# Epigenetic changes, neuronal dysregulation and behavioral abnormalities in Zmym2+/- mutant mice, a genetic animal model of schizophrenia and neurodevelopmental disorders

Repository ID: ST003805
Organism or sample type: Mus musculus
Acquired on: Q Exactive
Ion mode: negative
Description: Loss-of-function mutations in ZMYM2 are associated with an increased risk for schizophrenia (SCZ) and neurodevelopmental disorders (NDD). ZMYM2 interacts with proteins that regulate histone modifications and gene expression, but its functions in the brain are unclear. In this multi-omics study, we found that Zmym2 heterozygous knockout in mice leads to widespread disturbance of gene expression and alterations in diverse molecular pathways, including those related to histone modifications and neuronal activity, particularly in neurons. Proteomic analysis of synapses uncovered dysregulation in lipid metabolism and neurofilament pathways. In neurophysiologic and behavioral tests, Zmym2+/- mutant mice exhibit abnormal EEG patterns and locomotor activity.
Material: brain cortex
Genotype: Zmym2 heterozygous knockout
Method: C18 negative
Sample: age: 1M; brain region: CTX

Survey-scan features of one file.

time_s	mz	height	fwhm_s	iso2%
41	172.001	6.3e5	1	-
41	157.986	3.6e5	1	-
41	273.060	2.5e6	1	-
41	172.022	2.3e6	1	-
41	282.119	1.8e6	1	-
41	467.138	1.5e6	1	-
41	241.091	1.5e6	1	-
41	270.107	1.4e6	1	-
41	452.138	1.4e6	1	-
41	256.091	1.4e6	1	-
41	112.052	1.3e6	2	-
41	468.111	1.1e6	1	-
41	207.999	1.0e6	1	-
41	215.039	7.8e5	1	-
41	382.074	7.2e5	1	-
41	231.013	6.2e5	1	-
41	257.066	6.1e5	1	-
41	223.973	6.0e5	1	-
41	551.099	5.7e5	2	-
41	462.088	5.6e5	1	-
41	267.963	5.1e5	1	-
41	189.067	4.5e5	1	-
41	280.103	3.1e5	1	-
42	309.037	2.5e6	1	-
42	288.060	2.4e6	1	-
42	337.053	2.3e6	1	-
42	230.039	1.8e6	1	-
42	168.027	1.8e6	1	-
42	308.063	1.7e6	1	-
42	268.103	1.6e6	1	-
42	353.027	1.6e6	1	-
42	352.052	1.5e6	1	-
42	324.036	1.5e6	1	-
42	254.088	1.4e6	1	-
42	134.047	1.1e6	1	-
42	109.041	9.0e5	1	-
42	368.026	8.7e5	1	-
42	321.079	8.4e5	1	-
42	184.001	8.1e5	1	-
42	191.995	7.9e5	1	-
